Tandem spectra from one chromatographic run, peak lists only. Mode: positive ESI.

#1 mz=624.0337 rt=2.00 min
strong (>30%): 622.0297
medium (5-30%): 331.9509 393.9718 415.9790 475.9865 477.9959 540.0065 558.0157
weak (<5%): 204.9714 246.9173 289.9427 290.9263 329.9640 351.9583 395.9700 413.9773 457.9928 541.0081

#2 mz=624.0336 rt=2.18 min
strong (>30%): 622.0295
medium (5-30%): 393.9708 413.9692 455.9875 477.9893 540.0034 558.0183
weak (<5%): 289.9439 290.9207 311.9520 329.9608 331.9474 349.9604 373.9581 395.9675 415.9720 475.9936 624.0313

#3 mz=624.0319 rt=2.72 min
strong (>30%): 622.0288
medium (5-30%): 331.9566 393.9700 413.9742 477.9854 540.0029 558.0148
weak (<5%): 245.9355 289.9418 311.9474 333.9461 351.9600 352.9490 391.9681 415.9736 455.9897 475.9924 624.0266

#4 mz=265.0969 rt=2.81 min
strong (>30%): 185.1149
medium (5-30%): 157.0983 186.1167 204.9617 236.0677 249.1179

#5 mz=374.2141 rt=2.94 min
strong (>30%): 374.2141
medium (5-30%): 137.0586 152.0560 153.0589 166.0645 192.0818 202.0641 203.0774 204.0870 216.0899 220.0819 241.0958 256.1159 274.1292 342.1885 355.9436
weak (<5%): 142.0782 220.9763

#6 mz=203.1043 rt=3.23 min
strong (>30%): 203.1043

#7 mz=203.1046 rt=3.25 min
strong (>30%): 203.1035
weak (<5%): 147.1172

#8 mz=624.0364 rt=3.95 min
strong (>30%): 622.0283
medium (5-30%): 393.9714 415.9677 455.9835 540.0034
weak (<5%): 274.9308 289.9447 292.9204 329.9530 351.9589 353.9551 437.1960 457.9745 475.9936 477.9909 541.0015 558.0162 624.0374

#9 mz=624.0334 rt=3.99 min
strong (>30%): 622.0284
medium (5-30%): 331.9532 477.9900 540.0043
weak (<5%): 268.9355 287.9460 288.9344 289.9486 351.9584 353.9580 393.9750 413.9793 415.9687 455.9814 457.9833 475.9897 558.0176 624.0248

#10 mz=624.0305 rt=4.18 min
strong (>30%): 622.0280
medium (5-30%): 329.9590 331.9506 332.9333 455.9877 477.9880 539.9967 558.0166 622.1143
weak (<5%): 289.9409 291.9320 310.9919 336.9451 349.9576 393.9704 394.9504 413.9802 475.9878

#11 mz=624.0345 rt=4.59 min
strong (>30%): 622.0297
medium (5-30%): 477.9908 540.0051
weak (<5%): 351.9620 353.9514 455.9861 558.0125 624.0291

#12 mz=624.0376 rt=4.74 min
strong (>30%): 622.0297
medium (5-30%): 245.9388 289.9463 333.9537 393.9686 413.9806 415.9727 455.9828 475.9919 477.9917 540.0057
weak (<5%): 269.9339 290.9234 309.9446 331.9481 351.9626 541.0099 558.0157

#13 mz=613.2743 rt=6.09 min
strong (>30%): 335.1247
medium (5-30%): 301.1408 336.1283 337.0997 343.1451
weak (<5%): 299.1970 300.1988 302.1469 337.1333 337.1866 338.1124

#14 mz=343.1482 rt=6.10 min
strong (>30%): 343.1481
medium (5-30%): 301.1405
weak (<5%): 341.3447

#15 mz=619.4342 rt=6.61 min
strong (>30%): 288.9860 291.9449 331.9497 351.9637 393.9659 455.9838 475.9988 477.9882 540.0062 558.0158 619.4372
medium (5-30%): 292.9227 413.9686 415.9837

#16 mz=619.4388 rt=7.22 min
strong (>30%): 311.9428 351.9609 352.9441 393.9709 413.9734 455.9826 476.0028 477.9909 540.0076 558.0224 619.4374
medium (5-30%): 289.9413

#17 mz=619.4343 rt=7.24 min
strong (>30%): 116.0611 254.0999 289.9409 290.9236 351.9643 393.9713 415.9731 455.9872 475.9937 477.9795 540.0053 558.0236 619.4376

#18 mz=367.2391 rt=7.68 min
strong (>30%): 367.2394
medium (5-30%): 156.1388 172.1139 309.2166 325.2107 326.2149 327.2262 329.2336 343.2254
weak (<5%): 365.2533

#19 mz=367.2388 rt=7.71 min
strong (>30%): 367.2386
medium (5-30%): 116.0532 309.2179 325.2123 326.2164 327.2263 343.2218
weak (<5%): 133.0981 365.2663

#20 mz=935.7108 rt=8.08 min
strong (>30%): 327.2292 631.4693
medium (5-30%): 328.2332 345.2395 346.2429 632.4728 633.4747
weak (<5%): 327.0899 329.2344

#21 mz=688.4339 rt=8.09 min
strong (>30%): 384.1934
medium (5-30%): 272.0699 327.2278 385.1970 402.2049
weak (<5%): 232.0789 250.0883 251.0896 273.0711 328.2311 329.2427 345.2380 383.2512 386.1978 387.2078 688.4353

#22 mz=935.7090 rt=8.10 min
strong (>30%): 327.2295 631.4688 632.4694
medium (5-30%): 328.2340 329.2388 345.2404 346.2439 347.2431 633.4716
weak (<5%): 327.2849

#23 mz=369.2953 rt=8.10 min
strong (>30%): 327.2301 328.2299 345.2392 369.2947
medium (5-30%): 329.2354 346.2415 367.2573

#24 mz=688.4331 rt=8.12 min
strong (>30%): 384.1928 385.1971
medium (5-30%): 272.0680 327.2284 402.1980
weak (<5%): 250.0872 325.2704 328.2341 345.2376 383.2605 386.2018 403.2056 688.4231

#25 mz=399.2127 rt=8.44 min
strong (>30%): 399.2128
weak (<5%): 136.0712 137.0810 150.0857 156.1386 210.0918 243.0706

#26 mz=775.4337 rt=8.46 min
strong (>30%): 399.2133
medium (5-30%): 400.2148 401.2094
weak (<5%): 156.1387 243.0719 399.8660 402.2105

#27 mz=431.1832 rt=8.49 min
strong (>30%): 431.1825
medium (5-30%): 147.1147 156.1361 226.9618 243.0722 428.3363 429.3504

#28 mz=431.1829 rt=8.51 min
strong (>30%): 431.1826
medium (5-30%): 226.9469 428.3452
weak (<5%): 108.0805 150.0879

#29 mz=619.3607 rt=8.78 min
strong (>30%): 331.9469 349.9651 393.9704 540.0013 617.4637
medium (5-30%): 269.9449 351.9619 475.9978 477.9886

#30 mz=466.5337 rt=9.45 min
strong (>30%): 466.5323
medium (5-30%): 465.2766

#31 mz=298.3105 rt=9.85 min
strong (>30%): 298.3109
medium (5-30%): 257.2456

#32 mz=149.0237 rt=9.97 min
strong (>30%): 121.0294 149.0238

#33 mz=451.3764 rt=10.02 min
strong (>30%): 413.2667
medium (5-30%): 156.1388 414.2716 451.3770
weak (<5%): 301.1428

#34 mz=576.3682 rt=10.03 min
strong (>30%): 361.2323 576.3716
medium (5-30%): 173.1287 214.1588 216.1361 362.2363 387.2536 388.2561 389.2607 495.3004 573.3568

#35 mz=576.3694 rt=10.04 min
strong (>30%): 361.2348 576.3688
medium (5-30%): 214.1591 216.1415 218.1308 345.2287 362.2325 387.2552
weak (<5%): 254.1119

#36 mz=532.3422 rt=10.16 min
strong (>30%): 532.3422
medium (5-30%): 172.0922 317.2075
weak (<5%): 343.2183

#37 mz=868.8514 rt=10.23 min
strong (>30%): 592.2665 593.2744
medium (5-30%): 143.1046 159.1431 173.1184 175.1320 179.1120 215.1461 363.2037 504.3311 515.3739 533.2563 534.2596 543.3669 564.3796 594.2751 595.2781 779.5035

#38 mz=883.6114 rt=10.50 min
strong (>30%): 175.1329 505.3371 591.2618 609.2715
medium (5-30%): 101.1012 117.0936 173.1192 179.1176 213.1508 233.1780 460.8285 550.3712 592.2704 608.2628 621.4203 665.4404 723.4809 869.5653

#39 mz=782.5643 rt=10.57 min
strong (>30%): 184.0732 782.5657
medium (5-30%): 115.0750 175.1345 185.0720 208.1355 330.2297 365.1354 375.2505 441.2946 504.8282 505.3323 526.3336 607.3965 651.4273 665.4423 779.4827 780.4948

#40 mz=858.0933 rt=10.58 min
strong (>30%): 441.2986 442.3018
medium (5-30%): 103.0749 115.0723 117.0887 157.1041 179.1122 219.1614 505.3299 540.8450 569.3701 621.4150 633.4191 691.4704 737.5005 781.5317 825.5500 855.6075

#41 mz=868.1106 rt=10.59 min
strong (>30%): 533.2527 593.2767 594.2805
medium (5-30%): 117.0911 175.1330 186.1243 233.1738 482.3097 505.3323 535.3891 592.2715 598.4131 607.4050 621.4174 642.4302 649.4163 795.5400 825.5523

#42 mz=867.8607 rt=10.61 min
strong (>30%): 593.2756
medium (5-30%): 219.1576 223.1611 233.1722 255.1544 441.3035 447.2957 475.3065 504.3191 533.2542 592.2664 594.2819 665.4404 679.4512 723.4818 825.5598 853.5754 864.1230

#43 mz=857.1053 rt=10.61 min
strong (>30%): 117.0911 441.2961
medium (5-30%): 115.0747 155.1069 173.1165 175.1320 219.1581 233.1745 438.5058 442.3055 549.3597 564.3781 665.4404 677.9536 679.4644 737.4981 839.5696 855.5635

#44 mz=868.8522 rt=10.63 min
strong (>30%): 592.2676 593.2735 594.2767
medium (5-30%): 103.0751 115.0751 117.0914 123.0908 143.1068 173.1194 175.1330 533.2570 533.3468 549.3646 591.3943 621.4115 723.4882 737.4926 853.5911

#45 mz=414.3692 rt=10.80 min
strong (>30%): 414.3691
medium (5-30%): 279.2694

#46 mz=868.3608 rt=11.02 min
strong (>30%): 117.0906 233.1739 533.2562 592.2672 593.2758 594.2790 665.4407
medium (5-30%): 157.1010 161.1154 173.1159 175.1322 219.1606 431.2650 563.3746 607.4015 621.4182 679.4669 767.5040

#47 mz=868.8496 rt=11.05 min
strong (>30%): 533.2552 592.2678 593.2745 594.2762
medium (5-30%): 173.1179 219.1609 389.2479 433.2740 447.2984 505.3368 534.2591 607.4038 665.4403 781.5217 795.5462 825.5488 839.5699 853.5776

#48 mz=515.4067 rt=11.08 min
strong (>30%): 193.1200 237.1102 515.4081
medium (5-30%): 194.1248 238.1133 449.3531
weak (<5%): 195.1204 489.7921

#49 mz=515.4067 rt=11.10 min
strong (>30%): 193.1191 237.1093 515.4072
medium (5-30%): 194.1227 238.1138 443.7871
weak (<5%): 239.1187 265.1502 489.8044

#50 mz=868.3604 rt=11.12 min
strong (>30%): 533.2592 592.2662 593.2749
medium (5-30%): 115.0758 117.0903 173.1144 433.2755 447.2865 505.3315 563.3785 564.3694 594.2786 607.3961 634.4379 665.4368 709.4739 781.5302 839.5644

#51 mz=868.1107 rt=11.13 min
strong (>30%): 533.2539 592.2672 593.2731
medium (5-30%): 115.0739 117.0907 173.1176 175.1327 447.2914 549.3604 594.2792 607.4026 621.4105 666.4443 679.4632 723.4931 737.4952 795.5426 839.5717

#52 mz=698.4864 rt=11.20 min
strong (>30%): 458.3827 696.6143 698.4861
medium (5-30%): 172.0949 175.1325 214.1573 219.1549 243.1808 301.2183 431.2794 448.2915 459.3879 547.3531 569.8753 695.4768 696.0033 696.5053 696.7264

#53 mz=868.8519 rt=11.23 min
strong (>30%): 533.2552 592.2681 593.2740
medium (5-30%): 103.0747 117.0916 157.1047 175.1325 506.3438 534.2539 549.3604 594.2790 607.3987 665.4434 737.5087 781.5309 825.5634 839.5668 866.5974

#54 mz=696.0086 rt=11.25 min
strong (>30%): 172.1082 173.1524 231.1597 330.7362 458.3848 666.4667 687.4921 696.0082
medium (5-30%): 115.0742 173.1176 231.1917 257.1720 301.2200 387.2821 459.3833 665.4514 687.9922 693.5215

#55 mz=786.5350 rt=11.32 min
strong (>30%): 124.0873
medium (5-30%): 123.0916 125.0866 184.0702 482.3107 491.3234 506.3338
weak (<5%): 117.0916 360.2372 373.2426 375.2497 504.3313 518.3358 584.3815 607.3963 651.4329 679.4622 709.4700

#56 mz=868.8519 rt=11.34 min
strong (>30%): 533.2554 592.2686 593.2749
medium (5-30%): 117.0910 233.1734 389.2504 491.3115 505.3363 534.2596 563.3779 594.2800 607.4044 665.4500 679.4618 709.4688 767.5110 825.5521 839.5750

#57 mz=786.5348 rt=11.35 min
strong (>30%): 124.0870
medium (5-30%): 97.0667 117.0926 123.0908 125.0841 172.1098 175.1306 233.1707 277.1997 302.2571 497.3273 563.3820 607.3982 621.4184 685.9925 723.4895 737.4982 769.0501

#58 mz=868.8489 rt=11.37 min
strong (>30%): 533.2528 592.2664 593.2727 594.2769
medium (5-30%): 117.0903 175.1331 505.3351 534.2570 593.3858 607.4015 621.4120 665.4409 666.4408 679.4574 724.4815 781.5203 839.5620 853.5707

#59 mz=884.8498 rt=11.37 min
strong (>30%): 591.2587 592.2615 609.2689
medium (5-30%): 173.1148 175.1346 531.2371 549.2448 559.2318 593.2681 608.2587 610.2702 869.5665 870.5632 881.7465 884.8510
weak (<5%): 549.3538 737.4917 767.5051

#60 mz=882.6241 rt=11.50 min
strong (>30%): 591.2616 609.2750
medium (5-30%): 117.0908 173.1171 175.1300 205.1425 505.3391 531.2345 559.2314 607.3965 620.4070 637.4133 665.4493 721.9934 737.5029 743.4990 839.5649 881.1219

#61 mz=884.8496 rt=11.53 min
strong (>30%): 591.2591 609.2672
medium (5-30%): 115.0766 175.1300 233.1730 504.3231 531.2330 549.2550 559.2314 563.3657 592.2609 593.2664 607.4044 608.2612 610.2745 709.4700 825.5518 869.5505

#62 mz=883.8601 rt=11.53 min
strong (>30%): 591.2605 609.2678
medium (5-30%): 115.0754 117.0903 161.1133 187.1264 313.2004 592.2636 593.3829 607.4011 608.2642 610.2683 663.4431 709.4701 724.4918 737.5073 781.5217 881.5942

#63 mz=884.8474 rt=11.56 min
strong (>30%): 591.2607 609.2687
medium (5-30%): 103.0734 117.0904 175.1340 389.2450 447.2931 549.2497 592.2645 608.2625 610.2742 723.4857 781.5229 782.5336 844.2833 869.5684 881.5847 884.8464

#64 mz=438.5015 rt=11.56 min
strong (>30%): 438.5028
medium (5-30%): 394.4041

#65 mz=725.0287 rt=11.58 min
strong (>30%): 173.1537 685.4341 686.4290 722.6320 725.0351
medium (5-30%): 101.0932 115.1108 213.1428 301.2225 484.3982 533.3424 563.3682 635.4214 665.4410 687.4386 721.5001 721.6204 722.5060

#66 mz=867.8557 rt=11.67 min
strong (>30%): 533.2560 593.2746
medium (5-30%): 117.0886 175.1337 208.1372 233.1737 389.2559 447.2950 549.3542 563.3763 592.2642 594.2786 619.3966 621.4221 665.4431 723.4821 737.4995 795.5387

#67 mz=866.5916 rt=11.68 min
strong (>30%): 117.0921 533.2517 592.2661 593.2745 839.5656
medium (5-30%): 157.1194 161.1154 175.1334 417.2592 431.2717 569.3702 591.3759 621.4122 641.4324 665.4426 679.4557 723.4899 781.5293

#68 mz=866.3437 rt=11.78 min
strong (>30%): 97.0648 115.0769 117.0912 161.1170 175.1327 219.1547 460.3049 533.2565 563.3707 592.2656 593.2758 651.4238 665.4385 679.4584 707.4686 723.4951 737.5039 864.3438

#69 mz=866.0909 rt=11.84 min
strong (>30%): 117.0901 161.1172 175.1317 491.3144 511.3276 533.2523 563.3688 564.3747 569.3772 592.2658 593.2722 607.3972 665.4449 679.4587 723.4857 781.5298
medium (5-30%): 505.3364 826.8713

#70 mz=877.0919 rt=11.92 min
strong (>30%): 594.2755 872.5759 873.5774 874.5846
medium (5-30%): 115.0755 157.1237 161.1161 447.2928 534.2531 535.2599 549.3581 564.3727 592.2614 593.2759 595.2830 781.5289 859.3201 875.5834

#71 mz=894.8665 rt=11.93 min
strong (>30%): 115.0737 117.0912 173.1146 505.3324 539.2394 540.2429 615.2552 723.4921 781.5301 894.8702
medium (5-30%): 161.1182 175.1322 208.1348 233.1736 511.3369 549.3544 637.4151 737.5023

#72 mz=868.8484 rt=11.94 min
strong (>30%): 533.2557 592.2661 593.2753
medium (5-30%): 534.2573 594.2786
weak (<5%): 115.0764 117.0920 233.1762 447.2852 505.3341 549.3575 595.2769 605.4025 621.4241 665.4451 679.4557 709.4788 866.3415

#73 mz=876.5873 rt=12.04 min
strong (>30%): 593.2751 594.2784 872.5771 873.5801
medium (5-30%): 101.0592 101.0792 173.1152 433.2828 505.3328 525.3512 534.2522 592.2615 593.3893 595.2795 607.4028 665.4456 808.5226 874.5803

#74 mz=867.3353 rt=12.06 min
strong (>30%): 593.2772
medium (5-30%): 115.0729 143.1041 447.2898 491.3148 505.3380 533.2554 549.3566 592.2675 594.2785 605.4029 665.4412 709.4760 723.4825 767.5123 781.5385 825.5567 867.3251

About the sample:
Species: Cyanobacteria
Mass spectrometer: maXis
Data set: Cyanobacteria Plate 32 33 34
